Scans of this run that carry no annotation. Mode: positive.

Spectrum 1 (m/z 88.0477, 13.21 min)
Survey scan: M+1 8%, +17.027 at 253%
69.894 9
71.039 18
79.040 4
88.048 100

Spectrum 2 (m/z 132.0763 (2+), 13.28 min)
58.803 7
62.219 8
63.254 10
64.659 8
65.379 7
69.897 7
84.684 10
88.461 11
90.055 100
132.077 50

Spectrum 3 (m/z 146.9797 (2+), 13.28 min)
61.894 30
62.162 36
62.296 30
64.928 100
78.358 50
84.688 34
88.459 39
90.490 30
115.539 31
123.964 82

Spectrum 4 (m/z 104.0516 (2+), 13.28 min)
62.567 2
68.050 5
69.034 59
78.362 2
84.686 2
86.061 27
87.045 100

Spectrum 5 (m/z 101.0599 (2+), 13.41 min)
53.039 3
55.055 100
56.050 2
57.054 4
59.050 33
61.228 2
61.232 2
62.221 3
83.050 12
101.060 12

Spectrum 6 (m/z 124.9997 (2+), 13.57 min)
60.836 16
62.221 24
69.893 22
78.358 20
84.690 22
88.400 16
88.460 15
98.985 100
125.000 72
134.000 15

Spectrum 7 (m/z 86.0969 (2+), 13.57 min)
56.050 7
58.066 4
61.229 4
62.222 3
68.050 6
69.034 100
71.074 26
78.360 3
86.097 22
88.458 3

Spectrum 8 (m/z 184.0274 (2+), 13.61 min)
56.050 6
58.066 4
60.081 34
60.448 2
62.220 2
71.074 30
86.097 100
98.985 39
104.107 5
125.000 49

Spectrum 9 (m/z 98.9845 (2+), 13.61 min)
59.051 28
59.427 25
60.447 44
61.895 27
62.220 32
69.895 30
78.360 36
84.687 28
88.462 26
98.984 100

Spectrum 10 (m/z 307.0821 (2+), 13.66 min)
56.050 13
76.040 23
78.360 13
84.045 100
84.688 13
100.649 13
130.050 52
177.033 17
231.044 17
235.020 13

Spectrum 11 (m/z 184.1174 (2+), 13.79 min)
56.050 6
58.066 5
60.081 31
71.074 27
78.360 3
86.097 100
88.462 3
98.985 40
104.107 5
125.000 50

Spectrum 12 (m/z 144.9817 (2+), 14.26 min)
61.627 19
62.220 21
62.930 100
69.894 20
78.358 19
80.517 13
84.688 22
100.648 14
116.227 13
121.966 91

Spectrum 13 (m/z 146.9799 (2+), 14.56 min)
61.893 39
64.517 33
64.928 78
67.614 37
69.034 73
69.895 33
78.357 35
84.686 34
88.461 35
123.964 100

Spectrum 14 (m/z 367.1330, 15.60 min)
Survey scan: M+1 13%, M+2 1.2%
212.219 19
212.244 100
285.093 18
304.363 16
353.825 19

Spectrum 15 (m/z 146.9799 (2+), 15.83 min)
60.836 38
61.760 33
62.218 44
64.928 85
69.034 56
78.359 46
84.686 45
88.459 43
123.964 100
157.260 37

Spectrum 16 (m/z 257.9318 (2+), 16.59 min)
60.578 30
65.677 27
65.817 28
69.895 31
78.360 27
84.688 35
88.457 29
213.088 36
213.113 100
279.572 40

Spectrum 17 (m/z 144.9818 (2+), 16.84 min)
61.627 23
62.218 19
62.930 100
63.253 18
69.894 19
78.360 22
84.687 24
88.458 17
100.647 20
121.966 92

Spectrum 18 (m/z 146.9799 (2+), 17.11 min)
62.161 34
64.928 100
65.819 33
69.034 65
69.893 34
78.361 38
84.688 36
88.461 35
115.538 37
123.964 77

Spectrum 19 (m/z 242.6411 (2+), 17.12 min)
58.066 31
61.230 24
63.671 25
69.894 38
78.359 41
84.081 62
84.688 40
88.040 45
88.461 24
213.458 100

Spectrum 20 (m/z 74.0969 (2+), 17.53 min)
57.045 5
59.363 4
61.494 7
62.220 4
74.097 100
78.329 4
78.360 4
84.685 6
87.943 4
88.457 4

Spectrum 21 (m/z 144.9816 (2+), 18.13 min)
62.219 28
62.298 23
62.568 18
62.930 100
64.091 16
78.359 21
84.685 20
88.460 17
100.649 24
121.966 89

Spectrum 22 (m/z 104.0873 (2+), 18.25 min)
58.066 19
59.074 4
60.081 100

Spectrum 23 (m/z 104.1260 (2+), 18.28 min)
58.066 16
59.074 5
60.081 100

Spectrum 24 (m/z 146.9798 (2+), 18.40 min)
64.092 39
64.928 100
69.034 44
69.894 38
78.357 36
78.361 34
100.647 32
115.543 32
123.964 85
133.999 43

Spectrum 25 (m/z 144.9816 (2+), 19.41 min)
60.577 21
60.706 20
61.097 23
62.220 20
62.731 20
62.930 100
78.360 35
88.461 32
121.966 92
133.997 20

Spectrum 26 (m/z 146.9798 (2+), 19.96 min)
60.705 40
62.220 72
62.569 52
63.812 42
64.091 43
64.928 73
69.034 73
73.127 41
88.461 46
123.965 100

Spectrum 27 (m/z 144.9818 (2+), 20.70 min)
61.493 24
62.218 31
62.930 100
64.234 22
69.894 25
70.778 20
78.357 32
100.648 27
115.536 26
121.966 94

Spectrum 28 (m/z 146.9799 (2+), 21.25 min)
58.431 32
61.493 45
64.928 58
69.034 50
78.358 34
78.362 32
92.906 33
100.648 32
123.964 100
133.999 31

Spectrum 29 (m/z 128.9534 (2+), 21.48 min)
58.803 36
61.494 52
62.221 45
62.298 45
62.982 65
78.361 63
84.690 59
90.256 38
100.649 40
128.953 100

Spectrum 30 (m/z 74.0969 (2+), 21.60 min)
62.219 5
62.296 5
62.568 4
62.731 4
74.097 100
78.359 5
78.423 3
83.370 4
84.686 6
88.855 3

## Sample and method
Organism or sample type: Mus musculus
Instrument: Thermo Q Exactive Orbitrap
Strain: C57BL/6J
Dose: 0.6 ug/g body weight
Material: retina
Time: postnatal day 17
Health: oxygen-induced retinopathy
Treatment: L-serine
Project: Exogenous L-serine supply protects against retinopathy of prematurity in a murine model
Repository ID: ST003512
